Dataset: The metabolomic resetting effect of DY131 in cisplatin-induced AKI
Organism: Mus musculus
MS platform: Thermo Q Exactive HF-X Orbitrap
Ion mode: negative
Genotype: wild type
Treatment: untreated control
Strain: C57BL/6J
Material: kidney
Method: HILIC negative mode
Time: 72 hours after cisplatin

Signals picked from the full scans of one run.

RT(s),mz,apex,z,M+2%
275,220.082,2.2e4,-,-
275,199.169,1.5e4,-,-
276,258.056,4.2e4,-,-
276,236.078,2.3e4,-,-
276,193.008,2.1e4,-,-
276,180.066,1.3e4,-,-
277,571.287,1.8e5,1,-
277,183.015,3.8e4,-,-
277,335.135,1.2e4,-,-
277,359.014,1.1e4,-,-
278,87.019,2.3e5,-,-
278,203.022,4.7e4,-,-
278,222.098,3.4e4,-,-
278,287.998,2.4e4,-,-
278,374.991,1.8e4,-,-
278,215.032,1.4e4,-,-
279,190.036,2.3e4,-,-
279,303.232,2.2e4,-,-
279,239.077,2.2e4,-,-
279,242.051,1.4e4,-,-
279,623.349,1.3e4,-,-
280,158.081,3.4e4,-,-
280,150.015,3.4e4,-,-
280,219.977,1.5e4,-,-
280,192.958,1.4e4,-,-
281,280.236,1.6e4,-,-
282,116.034,7.2e4,-,-
283,160.060,1.3e5,-,-
283,253.092,3.6e4,-,-
283,193.071,3.0e4,-,-
283,159.065,1.9e4,-,-
284,324.094,4.7e4,-,-
284,237.973,3.3e4,-,-
284,322.060,2.5e4,-,-
285,328.980,2.0e5,-,-
285,185.056,5.4e4,-,-
285,156.066,4.7e4,-,-
285,337.115,3.5e4,-,-
285,174.076,3.2e4,-,-
285,212.067,1.9e4,-,-
285,241.217,1.4e4,-,-
286,78.958,1.3e5,-,-
286,257.114,8.4e4,-,-
286,191.019,6.9e4,-,-
286,191.978,3.6e4,-,-
286,80.964,3.1e4,-,-
286,194.081,2.0e4,-,-
287,150.041,1.7e5,-,-
287,116.070,8.0e4,-,-
287,94.979,7.4e4,-,-
287,206.045,4.6e4,-,-
287,162.055,4.5e4,-,-
287,100.003,3.7e4,-,-
287,325.184,3.0e4,-,-
287,297.243,3.0e4,-,-
287,168.102,1.4e4,-,-
288,125.899,1.0e5,-,-
288,188.092,1.7e5,-,-
288,114.018,7.2e4,-,-
288,260.077,2.9e4,-,-
288,159.029,2.8e4,-,-
288,180.015,2.8e4,-,-
288,199.169,2.2e4,-,-
289,288.076,1.2e5,-,-
289,278.088,8.2e4,-,-
289,146.024,6.2e4,-,-
289,143.070,6.1e4,-,-
289,187.097,3.8e4,-,-
289,74.024,3.8e4,-,-
290,212.090,1.2e5,-,-
290,86.024,3.9e4,-,-
290,204.052,3.5e4,-,-
290,173.081,2.9e4,-,-
291,208.118,2.1e5,-,-
291,252.145,7.4e4,-,-
291,256.235,7.2e4,-,-
291,198.089,6.4e4,-,-
291,150.055,3.6e4,-,-
292,118.040,3.9e4,-,-
292,240.160,3.4e4,-,-
293,316.116,4.8e4,-,-
294,120.011,2.0e5,-,-
294,116.933,1.5e5,-,-
294,78.958,3.5e4,-,-
294,233.154,2.6e4,-,-
295,96.008,5.4e4,-,-
295,172.060,4.9e4,-,-
295,250.963,4.8e4,-,-
295,145.007,4.0e4,-,-
295,160.910,3.0e4,-,-
295,79.938,2.8e4,-,-
296,304.097,2.2e5,1,-
296,309.170,4.5e4,-,-
296,283.077,3.2e4,-,-
298,109.051,5.1e4,-,-
298,299.005,2.9e4,-,-
298,225.149,1.9e4,-,-
299,139.025,4.8e4,-,-
299,168.102,1.8e4,-,-
299,209.045,1.8e4,-,-
299,226.083,1.0e5,-,-
299,215.032,6.8e4,-,-
299,94.979,6.3e4,-,-
299,311.077,6.3e4,-,-
299,219.977,3.3e4,-,-
299,226.996,2.4e4,-,-
299,199.169,1.7e4,-,-
300,123.901,2.3e5,-,-
300,197.042,6.7e4,-,-
300,132.867,4.2e4,-,-
300,341.083,3.2e4,-,-
300,280.236,2.6e4,-,-
301,254.015,4.0e4,-,-
301,229.118,3.9e4,-,-
301,221.066,3.8e4,-,-
301,244.043,3.3e4,-,-
301,235.083,1.5e4,-,-
301,236.992,1.1e4,-,-
302,146.965,1.9e5,-,-
302,181.047,1.4e5,-,-
302,272.062,9.8e4,-,-
302,174.991,8.6e4,-,-
302,259.129,5.4e4,-,-
302,245.042,5.1e4,-,-
302,312.080,1.3e4,-,-
303,203.022,7.0e4,-,-
303,335.135,3.5e4,-,-
303,374.991,3.4e4,-,-
303,174.076,3.0e4,-,-
303,265.057,2.2e4,-,-
305,299.073,9.7e4,-,-
306,243.098,2.5e4,-,-
306,402.088,1.1e4,-,-
307,154.036,4.6e4,-,-
307,253.217,2.6e4,-,-
307,196.061,2.4e4,-,-
307,236.971,1.6e4,-,-
308,94.029,7.3e4,-,-
308,126.030,5.4e4,-,-
308,139.025,4.7e4,-,-
308,295.227,1.7e4,-,-
309,102.018,1.7e5,-,-
309,230.046,3.0e4,-,-
309,284.267,2.9e4,-,-
309,290.055,2.9e4,-,-
309,233.021,1.5e4,-,-
309,388.036,1.4e4,-,-
310,244.067,9.1e4,-,-
310,306.033,8.2e4,-,-
310,100.003,3.4e4,-,-
310,315.081,2.9e4,-,-
310,343.099,2.1e4,-,-
311,147.065,8.1e4,-,-
311,108.044,1.4e4,-,-
312,416.192,8.4e4,-,-
312,202.025,6.2e4,-,-
312,220.995,3.9e4,-,-
312,212.067,2.1e4,-,-
313,328.106,9.9e4,-,-
313,125.899,9.9e4,-,-
313,82.953,4.5e4,-,-
313,167.012,4.2e4,-,-
313,303.232,2.5e4,-,-
314,144.029,2.5e5,-,-
314,152.995,2.0e5,-,-
314,88.003,1.8e5,-,-
314,122.975,1.7e5,-,-
314,281.248,1.5e5,-,-
314,366.108,1.5e5,-,-
314,340.124,1.3e5,-,-
314,240.080,1.1e5,-,-
314,197.092,7.8e4,-,-
314,191.019,7.4e4,-,-
314,268.067,4.0e4,-,-
314,327.181,3.8e4,-,-
314,169.061,2.3e4,-,-
314,78.958,2.0e5,-,-
314,178.050,7.6e4,-,-
314,269.088,4.7e4,-,-
316,110.024,8.2e4,-,-
317,999.110,2.2e5,-,-
317,81.952,2.1e5,-,-
317,106.980,1.9e5,-,-
317,346.989,1.2e5,-,-
317,94.979,1.1e5,-,-
317,188.055,5.7e4,-,-
318,281.996,2.0e5,-,-
318,310.036,1.8e5,-,-
318,279.233,1.3e5,-,-
318,876.092,1.3e5,-,-
318,163.024,5.5e4,-,-
319,145.049,5.1e4,-,-
320,359.050,1.0e5,-,-
320,286.977,7.1e4,-,-
320,256.235,6.7e4,-,-
321,411.984,1.6e5,-,-
322,366.108,2.0e5,-,-
322,122.975,1.2e5,-,-
322,178.050,8.1e4,-,-
322,189.087,7.7e4,-,-
